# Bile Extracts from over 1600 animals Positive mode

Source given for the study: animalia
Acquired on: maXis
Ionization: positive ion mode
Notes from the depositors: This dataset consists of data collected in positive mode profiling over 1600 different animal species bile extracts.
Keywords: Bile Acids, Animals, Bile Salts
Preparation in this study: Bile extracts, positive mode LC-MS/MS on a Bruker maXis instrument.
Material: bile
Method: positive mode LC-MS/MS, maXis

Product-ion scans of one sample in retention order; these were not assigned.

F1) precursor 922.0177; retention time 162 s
147.0616/1
300.7432/1
301.0712/12
302.0784/6
473.1649/2
643.1485/2
677.9802/1
789.9019/2
789.9921/2
922.0173/100

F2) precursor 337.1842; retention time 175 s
136.0893/17
159.0876/6
182.0949/100
183.0980/7
184.0734/6
185.0790/13
200.1024/29
206.1175/5
217.0378/5
272.1368/7

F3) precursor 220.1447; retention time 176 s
103.0532/13
110.0690/10
115.0568/9
117.0732/31
132.0878/11
144.0707/8
159.0938/68
160.0932/11
188.1183/100
189.1196/11

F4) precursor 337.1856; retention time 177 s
114.0681/4
136.0898/18
138.0918/7
182.0931/100
183.0979/6
185.0781/8
186.0850/4
200.1034/16
201.0928/3
206.1134/5

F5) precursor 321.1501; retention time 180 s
114.0678/7
136.0768/12
164.0689/25
165.0785/8
173.0719/7
200.0825/11
211.0472/11
229.0105/8
229.0614/100
230.0666/15

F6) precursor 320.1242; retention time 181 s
114.0696/12
136.0768/10
164.0725/42
173.0662/7
185.0735/8
200.0836/11
201.0690/10
211.0501/12
229.0614/100
230.0624/11

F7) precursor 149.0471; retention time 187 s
115.0073/30
116.0069/18
133.0153/100
134.0197/20
149.0461/16

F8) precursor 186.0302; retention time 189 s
133.0190/10
149.0458/11
151.0100/10
151.0296/11
167.0151/8
167.0578/75
168.0750/8
169.0388/100
170.0389/13
171.0315/14

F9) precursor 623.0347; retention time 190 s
393.9706/22
413.9728/12
415.9711/16
455.9886/19
475.9933/22
477.9894/39
540.0053/100
541.0052/13
558.0153/29
623.0319/95

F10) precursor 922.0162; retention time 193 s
104.1161/3
176.1080/4
299.0846/2
317.0441/3
464.1412/2
528.0863/2
565.9594/2
673.3599/2
753.2187/2
922.0209/100

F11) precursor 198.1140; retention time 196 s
96.0877/9
97.0541/9
110.0631/14
124.0800/100
125.0786/14
136.0768/11
138.0887/43
139.1154/9
168.1492/16
196.1406/11

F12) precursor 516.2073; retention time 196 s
132.0769/15
136.0891/19
182.0927/100
184.0732/54
202.0846/20
247.0929/16
385.1365/15
436.2058/11
454.1638/11
516.2007/21

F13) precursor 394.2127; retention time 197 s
136.0696/11
137.0661/8
166.0845/9
179.0827/12
258.1375/38
259.1405/33
260.1327/9
271.1138/8
283.1081/9
394.2129/100

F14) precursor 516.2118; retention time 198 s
132.0762/15
136.0915/19
182.0950/100
183.0914/20
184.0729/56
185.0774/19
299.0981/17
315.1342/29
385.1040/16
385.1419/36

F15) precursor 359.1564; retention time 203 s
125.0012/10
146.0583/10
166.0856/10
204.0623/100
205.0678/10
206.0443/17
255.1163/12
268.0986/11
287.1382/18
359.1537/62

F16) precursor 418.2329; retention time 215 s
166.0876/18
193.0988/91
205.0955/17
247.1454/17
249.1299/17
249.1591/51
293.1576/29
294.1577/100
295.1643/18
418.2350/29

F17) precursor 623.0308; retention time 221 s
393.9680/22
413.9753/13
415.9736/13
455.9862/22
475.9955/24
477.9885/41
540.0057/100
541.0071/13
558.0175/33
623.0325/90

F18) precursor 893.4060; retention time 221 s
271.2026/15
283.1067/7
283.2117/6
301.1122/17
303.1288/8
313.2120/13
331.2236/100
332.2306/28
349.2349/38
350.2346/9

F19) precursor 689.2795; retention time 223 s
281.1249/13
299.1372/4
303.1352/5
323.0997/21
324.1012/4
325.1147/69
326.1194/12
355.1256/10
357.1402/100
358.1437/17

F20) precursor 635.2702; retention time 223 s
255.1117/60
256.1178/13
257.1283/100
258.1331/15
283.1112/10
285.1223/15
301.1170/36
302.1181/7
303.1323/86
304.1356/11

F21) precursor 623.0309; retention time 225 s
331.9503/11
393.9690/17
413.9774/11
415.9720/13
455.9870/15
475.9890/20
477.9876/37
540.0052/100
558.0136/31
623.0314/92

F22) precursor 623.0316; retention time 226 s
393.9705/24
413.9773/13
415.9713/13
455.9854/16
475.9937/27
477.9903/40
540.0051/100
541.0070/13
558.0167/31
623.0314/95

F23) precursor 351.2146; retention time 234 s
145.1031/18
164.0754/33
184.0728/17
187.1087/18
213.1283/15
229.1306/25
244.1200/20
251.1815/20
257.1279/100
258.1361/23

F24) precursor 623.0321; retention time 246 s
393.9685/21
413.9766/13
415.9716/12
455.9866/17
475.9934/21
477.9889/37
540.0059/96
541.0083/13
558.0177/34
623.0324/100

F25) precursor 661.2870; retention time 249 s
227.0830/2
227.1173/2
241.0967/6
255.1131/100
256.1151/16
266.0810/3
283.1078/37
284.1104/6
315.1328/53
316.1371/9

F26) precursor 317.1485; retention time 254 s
212.1034/29
227.0828/15
227.1178/61
229.1320/56
240.0885/15
241.0980/55
255.1096/93
256.1155/21
257.1261/100
258.1303/18

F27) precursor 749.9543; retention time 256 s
126.0249/3
339.2670/5
462.2673/7
464.2809/100
465.2832/31
466.2807/10
480.2786/4
482.2905/18
483.2908/5
500.2948/3

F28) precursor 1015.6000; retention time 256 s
337.2513/16
462.2651/100
463.2703/32
464.2773/27
465.2832/8
480.2757/46
481.2783/14
482.2802/7
498.2870/23
516.2991/8

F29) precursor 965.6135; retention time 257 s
335.2360/13
412.2831/58
413.2851/16
428.2776/20
430.2918/37
446.2865/37
447.2912/12
464.2824/100
465.2871/32
482.2909/13

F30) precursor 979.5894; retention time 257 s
337.2509/21
412.2831/6
446.2865/7
462.2654/100
463.2701/26
464.2852/15
480.2757/53
481.2814/15
498.2856/19
499.2911/5

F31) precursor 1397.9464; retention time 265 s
412.2825/6
430.2934/47
431.2969/13
448.3038/47
449.3077/14
466.3145/100
467.3177/29
931.6272/43
932.6303/25
933.6335/8

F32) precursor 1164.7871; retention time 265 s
412.2831/7
430.2931/55
431.2967/17
448.3034/53
449.3071/16
466.3142/100
467.3187/31
468.3227/6
931.6260/29
932.6308/18

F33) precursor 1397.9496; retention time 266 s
412.2874/7
430.2938/56
431.2945/18
448.3047/51
449.3065/18
466.3147/100
467.3170/27
488.2988/5
931.6306/16
932.6315/9

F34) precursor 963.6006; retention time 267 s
126.0243/15
337.2545/18
412.2832/41
430.2932/100
431.2980/34
448.3016/25
464.2805/38
480.2749/56
481.2795/16
488.2937/14

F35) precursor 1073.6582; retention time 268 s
337.2539/10
412.2801/29
414.2988/21
428.2821/11
430.2942/100
431.2961/32
446.2876/13
448.3056/35
464.2957/11
466.3184/15

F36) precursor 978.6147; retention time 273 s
337.2508/23
412.2827/100
413.2841/26
414.2970/12
430.2932/68
431.2977/22
448.3022/23
464.2816/35
466.3133/25
488.2979/28

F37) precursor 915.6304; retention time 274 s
337.2502/23
338.2539/6
412.2823/100
413.2851/29
414.2943/9
430.2928/65
431.2954/18
448.3036/20
449.3053/5
466.3136/16

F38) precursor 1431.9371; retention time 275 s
414.2984/47
432.3086/41
450.3179/36
464.2814/99
466.3127/100
482.2896/95
500.3040/67
965.6201/56
999.6022/69
1000.6046/36

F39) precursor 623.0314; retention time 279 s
393.9706/21
413.9752/14
415.9716/13
455.9884/19
475.9944/21
477.9892/39
540.0064/100
541.0092/13
558.0156/31
623.0312/94

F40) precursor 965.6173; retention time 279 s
337.2517/12
412.2830/51
413.2856/15
430.2943/45
431.2975/13
448.3040/14
464.2805/100
465.2837/30
466.3052/13
482.2949/10

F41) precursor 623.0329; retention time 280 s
331.9516/13
393.9685/22
415.9711/13
455.9871/19
475.9947/24
477.9877/38
540.0064/100
541.0064/13
558.0157/32
623.0312/94

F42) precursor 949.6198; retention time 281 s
201.1638/3
339.2671/5
412.2829/2
414.2955/5
430.2942/11
431.2971/4
464.2808/100
465.2847/30
466.2829/9
482.2906/8

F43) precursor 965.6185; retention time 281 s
337.2511/12
412.2831/44
413.2878/15
414.2987/12
430.2941/40
431.2945/12
464.2815/100
465.2835/30
466.2894/14
482.2948/13

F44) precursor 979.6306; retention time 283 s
337.2503/4
426.2997/9
444.3088/23
445.3124/6
462.3167/7
464.2798/100
465.2850/33
466.2820/11
482.2903/9
502.3103/5

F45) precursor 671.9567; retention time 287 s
337.2513/27
338.2530/7
355.2615/26
356.2645/7
412.2811/18
414.2953/13
430.2926/100
431.2975/27
448.3041/36
449.3071/10

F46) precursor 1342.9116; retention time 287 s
414.2974/8
430.2933/31
431.2958/12
432.3045/8
448.3045/100
449.3143/22
450.3191/8
895.6100/17
896.6101/6
897.6178/4

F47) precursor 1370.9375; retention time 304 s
414.2970/12
432.3095/19
433.3112/8
450.3184/15
451.3226/7
470.2859/43
471.2915/14
472.3012/100
473.3053/31
921.6171/9

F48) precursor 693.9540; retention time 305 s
339.2684/17
414.2982/100
415.3000/23
432.3123/14
472.3001/22
486.2540/36
487.2591/12
488.2665/18
504.2647/9
506.2786/13

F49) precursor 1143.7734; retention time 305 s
414.2971/70
432.3097/92
433.3206/42
450.3201/88
451.3247/30
470.2879/100
471.2941/42
472.3021/86
935.5671/38
937.5861/34

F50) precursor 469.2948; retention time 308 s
158.0809/10
175.1502/11
201.1652/18
215.1808/16
321.2535/17
339.2658/31
414.3001/100
415.3016/32
431.3140/11
454.2917/12

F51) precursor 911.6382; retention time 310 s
339.2658/12
412.2780/9
414.3000/100
415.3048/19
428.3205/16
430.2927/8
432.3083/26
444.3137/13
462.3216/37
472.3080/10

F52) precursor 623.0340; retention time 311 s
331.9550/12
393.9722/17
413.9778/14
415.9715/13
455.9829/15
475.9931/23
477.9900/41
540.0063/100
558.0181/31
623.0332/100

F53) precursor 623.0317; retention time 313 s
331.9469/11
393.9661/19
413.9789/15
455.9905/21
475.9933/24
477.9872/38
540.0059/95
541.0073/16
558.0151/34
623.0313/100

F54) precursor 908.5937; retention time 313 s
339.2650/7
413.3017/6
414.1974/3
414.2983/100
415.2999/29
416.3028/4
423.2518/6
432.3081/32
433.3105/8
450.3148/6

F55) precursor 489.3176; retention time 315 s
184.0721/38
427.3177/80
428.3211/16
443.3080/15
445.3216/14
471.3103/100
472.3091/28
486.3051/18
487.3060/18
489.3136/63

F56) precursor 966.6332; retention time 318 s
383.3279/7
401.3394/30
402.3371/8
414.2981/100
415.3035/34
432.3076/39
433.3112/12
450.3206/9
481.2969/33
482.3012/12

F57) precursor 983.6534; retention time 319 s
365.3187/10
383.3260/21
401.3409/60
402.3433/20
414.2969/15
431.3124/13
432.3105/11
463.2867/14
481.2959/100
482.2993/28

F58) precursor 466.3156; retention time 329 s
161.1353/39
175.1483/40
184.0749/100
199.1520/42
201.1649/40
215.1819/35
367.2969/35
413.2995/99
414.3059/65
431.3068/36

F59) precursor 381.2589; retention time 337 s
114.0679/3
125.0007/4
130.0760/2
161.0979/2
184.0749/16
208.1021/1
209.1129/2
250.1508/1
379.2429/1
381.2586/100

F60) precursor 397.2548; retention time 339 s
119.0911/5
147.0870/5
184.0748/27
209.1084/8
347.2125/24
348.2250/10
379.2425/23
380.2429/8
395.2379/7
397.2547/100

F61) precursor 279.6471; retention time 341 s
104.1087/12
112.9939/9
125.0024/25
181.0255/15
184.0746/100
190.9646/11
216.9821/18
228.9811/9
240.0978/67
241.1029/8

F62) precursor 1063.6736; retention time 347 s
104.1095/29
184.0741/56
520.3369/100
521.3400/26
522.3445/6
542.3224/10
544.3380/92
545.3422/29
546.3460/6
1063.6840/9

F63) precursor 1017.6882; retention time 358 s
104.1102/12
184.0742/100
496.3378/40
497.3384/13
518.3148/17
519.3139/6
520.3363/8
522.3558/34
523.3588/8
568.3375/10

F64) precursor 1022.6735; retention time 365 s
104.1102/9
184.0743/25
407.3257/6
425.3351/3
465.3011/5
504.3458/5
505.2938/9
522.3535/100
523.3567/30
524.3591/6

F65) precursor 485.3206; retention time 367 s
109.1041/50
147.1196/33
149.1304/31
184.0754/100
189.1662/32
215.1806/47
225.0465/28
441.3304/57
465.2990/31
485.3232/35

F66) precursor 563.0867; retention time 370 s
104.1046/6
184.0750/31
203.1828/4
356.3330/4
421.0163/6
425.3434/4
507.2382/6
531.3208/5
547.0597/5
563.0905/100

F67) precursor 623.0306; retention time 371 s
184.0752/21
393.9724/26
415.9690/17
455.9857/21
475.9929/24
477.9895/49
540.0063/99
541.0077/16
558.0161/39
623.0321/100

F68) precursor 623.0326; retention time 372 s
184.0737/15
393.9679/23
413.9771/15
415.9703/14
455.9862/23
475.9948/24
477.9860/37
540.0074/100
558.0213/33
623.0336/96

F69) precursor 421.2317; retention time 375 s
146.9852/95
161.1365/9
184.0736/100
203.0473/21
221.0547/68
321.1429/86
322.1489/19
323.1584/11
339.2148/16
421.2328/86

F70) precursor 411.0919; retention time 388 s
184.0731/20
225.0452/12
226.0444/14
227.0406/31
228.0404/9
229.0178/6
301.0566/15
337.2027/25
379.2458/7
411.0933/100

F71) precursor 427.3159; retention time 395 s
161.0997/12
179.1086/11
184.0489/23
184.0744/92
195.1219/11
261.1306/18
281.1134/16
425.2267/13
425.2811/28
427.3204/100

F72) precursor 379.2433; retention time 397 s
95.0875/4
131.0858/5
159.1131/4
184.0689/7
196.0677/3
203.1914/3
347.2261/10
348.2193/3
377.2240/3
379.2421/100

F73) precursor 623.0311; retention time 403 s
184.0744/100
283.0185/21
341.3062/16
393.9743/16
443.2533/14
475.9906/16
477.9889/31
540.0048/70
558.0182/24
623.0324/73

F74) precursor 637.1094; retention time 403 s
165.0960/9
184.0739/100
185.0738/8
220.1710/4
309.2065/5
347.2339/7
348.2256/6
353.2026/4
463.3524/10
637.1072/88

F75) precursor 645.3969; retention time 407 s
184.0745/55
199.0225/20
286.9883/12
461.3150/28
462.3285/11
465.2341/9
469.3665/100
470.3669/36
585.3201/11
645.3975/16

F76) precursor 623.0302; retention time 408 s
184.0735/100
331.9537/16
393.9693/21
415.9735/14
455.9855/18
475.9929/19
477.9872/28
540.0035/84
558.0154/28
623.0335/91

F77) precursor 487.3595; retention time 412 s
105.0693/1
125.0043/2
139.0664/1
154.0934/1
184.0770/12
306.1582/1
321.1418/1
367.6843/1
403.1713/1
487.3588/100

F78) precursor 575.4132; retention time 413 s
142.9445/2
184.0741/12
185.0813/2
332.1959/2
337.1992/2
460.2454/2
479.3416/2
479.3784/5
480.3903/2
575.4102/100

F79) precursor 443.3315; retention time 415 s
125.0029/1
145.1061/1
184.0259/1
184.0735/11
187.1293/1
261.1360/1
295.0851/1
337.2131/1
441.3455/1
443.3310/100

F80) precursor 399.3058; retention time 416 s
119.0883/5
163.0092/3
169.1429/3
184.0734/12
199.0730/6
337.2021/4
339.2161/10
340.2413/4
397.2412/3
399.3082/100

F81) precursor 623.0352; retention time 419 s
331.9534/11
393.9693/25
413.9736/14
415.9699/16
455.9813/15
475.9956/19
477.9879/40
540.0098/100
558.0163/30
623.0327/88

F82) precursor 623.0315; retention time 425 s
393.9702/41
413.9778/14
415.9688/16
455.9860/24
475.9967/25
477.9857/35
540.0068/97
541.0098/16
558.0208/37
623.0311/100

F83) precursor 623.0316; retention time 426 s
184.0761/13
393.9701/21
413.9712/15
415.9679/17
455.9807/22
475.9904/21
477.9916/47
540.0068/99
558.0167/34
623.0341/100

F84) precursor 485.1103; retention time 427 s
184.0707/6
225.0573/5
226.0476/4
227.0387/5
263.0440/4
299.0653/3
301.0591/6
319.1082/7
375.1710/9
485.1101/100

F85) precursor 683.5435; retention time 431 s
184.0757/76
236.2433/4
351.2368/9
352.2397/5
353.2659/91
354.2643/16
355.1574/8
355.2217/100
356.2274/13
373.2119/5

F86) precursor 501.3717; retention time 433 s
145.0939/2
167.0584/3
184.0746/16
185.0775/3
206.0945/2
209.1299/2
305.1693/2
445.2519/2
499.2515/2
501.3735/100

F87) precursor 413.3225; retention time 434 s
104.1114/3
121.0387/3
133.1030/3
184.0744/33
187.1465/3
217.1053/4
229.1994/3
305.2400/3
337.2019/7
413.3186/100

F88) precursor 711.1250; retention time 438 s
184.0262/7
184.0739/100
185.0817/9
349.2079/4
357.2449/10
376.2998/8
417.3702/5
529.3875/10
531.4072/6
711.1274/53

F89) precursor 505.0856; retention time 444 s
167.0555/62
168.0366/10
184.0748/17
225.0449/10
400.9854/30
401.9853/15
402.9624/29
418.9926/100
419.9952/43
420.9932/29

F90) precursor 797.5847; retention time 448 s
146.9830/15
184.0741/100
185.0796/4
625.5221/7
749.5128/10
778.5337/4
782.5685/8
783.5679/5
786.5972/9
787.6059/5

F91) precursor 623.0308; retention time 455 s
393.9684/16
413.9771/19
415.9721/15
455.9846/23
475.9904/27
477.9890/38
540.0049/95
541.0112/15
558.0162/38
623.0319/100

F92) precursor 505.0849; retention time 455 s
149.0485/10
167.0314/7
167.0553/43
400.9737/18
402.9567/13
402.9809/13
418.9974/100
420.0003/22
420.9948/23
421.9777/11

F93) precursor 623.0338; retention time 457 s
331.9530/13
393.9699/32
415.9755/13
455.9871/25
475.9966/21
477.9855/34
540.0060/100
541.0079/15
558.0157/38
623.0307/90

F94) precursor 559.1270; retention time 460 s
184.0777/2
225.0436/2
225.0672/3
226.0471/2
287.0048/2
300.0609/3
301.0276/2
301.0626/4
506.3524/2
559.1288/100

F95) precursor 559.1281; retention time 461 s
223.0646/2
225.0468/3
226.0415/1
227.0421/2
287.0072/1
300.0642/1
301.0614/2
355.0719/1
357.0615/1
559.1288/100

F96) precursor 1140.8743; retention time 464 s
146.9832/11
599.4982/11
721.4808/6
723.4937/24
724.4894/11
780.5503/17
781.5505/8
782.5669/100
783.5690/47
784.5798/9

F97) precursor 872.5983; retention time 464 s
146.9822/19
184.0745/92
625.5109/14
689.5295/100
690.5323/42
691.5275/14
808.5792/19
813.5219/70
814.5336/26
872.5948/41

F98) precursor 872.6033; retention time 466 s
146.9838/10
184.0736/100
185.0759/8
689.5300/24
690.5326/9
749.5090/8
808.5768/13
813.5297/22
814.5329/8
872.6024/15

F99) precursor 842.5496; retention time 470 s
146.9870/11
184.0744/100
185.0783/10
659.4719/34
660.4845/20
661.4901/5
783.4763/22
784.4840/8
808.5834/6
842.5613/9

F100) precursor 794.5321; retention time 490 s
146.9840/19
184.0738/100
185.0799/5
611.4626/45
612.4662/19
613.4741/8
735.4586/21
736.4663/8
737.4730/5
794.5262/7

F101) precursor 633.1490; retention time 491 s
167.0554/2
184.0709/2
264.2656/2
299.0450/1
300.0637/1
356.0682/3
357.0657/2
360.0404/2
361.0396/1
633.1479/100

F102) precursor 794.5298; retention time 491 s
146.9824/17
184.0743/100
185.0781/5
611.4619/47
612.4687/18
613.4756/9
625.5121/5
735.4539/23
736.4594/10
794.5348/8

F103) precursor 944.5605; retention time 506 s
146.9809/55
184.0754/13
603.5345/21
625.5081/44
626.5165/23
749.5155/46
750.5125/18
808.5844/100
809.5706/34
810.5878/14

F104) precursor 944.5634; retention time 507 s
146.9829/47
184.0737/17
603.5371/13
625.5095/35
749.4584/15
749.5120/39
750.4825/15
808.5812/100
809.5902/58
810.5983/18

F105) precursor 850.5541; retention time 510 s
146.9819/34
184.0752/100
185.0786/7
597.4915/10
723.4985/8
724.4974/8
780.5420/15
781.5635/10
782.5678/13
783.5762/9

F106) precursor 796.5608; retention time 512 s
146.9824/16
184.0743/100
185.0747/5
625.5150/6
735.4523/5
737.4691/5
749.5134/7
780.5522/6
782.5618/5
796.5593/11

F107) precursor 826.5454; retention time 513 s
146.9822/33
184.0747/100
185.0755/5
621.4828/5
641.5130/7
643.4676/16
644.4739/11
645.4855/5
767.4609/6
808.5801/5

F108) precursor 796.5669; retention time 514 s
146.9831/16
184.0740/100
185.0767/6
613.4769/6
625.5204/7
737.4785/7
749.5048/6
782.5604/9
786.5969/7
796.5652/14

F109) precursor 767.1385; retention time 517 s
146.9803/15
164.0139/9
184.0740/100
185.0766/16
186.0817/6
341.3037/6
605.5482/5
627.5297/12
628.5218/5
767.1381/60

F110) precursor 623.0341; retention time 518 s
393.9712/23
413.9715/19
415.9525/26
455.9933/20
475.9856/27
477.9880/23
478.9958/17
540.0056/100
558.0160/49
623.0279/79

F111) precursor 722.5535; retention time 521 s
95.0851/2
98.9898/2
104.1140/2
184.0736/35
185.0813/10
405.0707/2
540.4091/4
542.4573/2
704.5240/3
722.5488/100

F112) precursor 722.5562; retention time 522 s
142.0819/5
149.0999/5
184.0730/93
185.0707/8
314.0046/5
530.8572/5
540.4468/6
542.4943/6
664.3435/5
722.5524/100

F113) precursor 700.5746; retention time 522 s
184.0726/39
226.9488/4
252.2671/14
264.2659/100
265.2714/24
266.2690/7
282.2805/6
520.4849/6
520.5161/8
521.5132/5

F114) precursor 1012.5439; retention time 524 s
146.9800/35
184.0731/9
625.5259/16
749.5129/26
750.4786/11
750.5181/12
808.5779/100
809.5818/46
810.5945/19
1009.1782/10

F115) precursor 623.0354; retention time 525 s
351.9500/16
393.9728/43
413.9655/16
415.9707/18
455.9810/22
475.9919/28
477.9881/34
540.0074/100
558.0187/54
623.0378/89

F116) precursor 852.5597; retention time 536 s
146.9830/100
184.0762/39
599.5047/18
669.4848/74
670.4954/38
723.4972/27
782.5620/41
783.5749/21
793.4756/19
793.5030/19

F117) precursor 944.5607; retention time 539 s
146.9847/59
603.5464/18
625.5165/54
626.5097/18
749.5073/39
750.5173/17
806.5568/15
808.5785/100
809.5913/68
810.5801/16

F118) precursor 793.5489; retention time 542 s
146.9844/48
184.0755/100
186.0745/7
542.4866/22
543.4880/10
613.5338/10
666.4784/25
667.4781/10
725.5521/11
726.5712/7
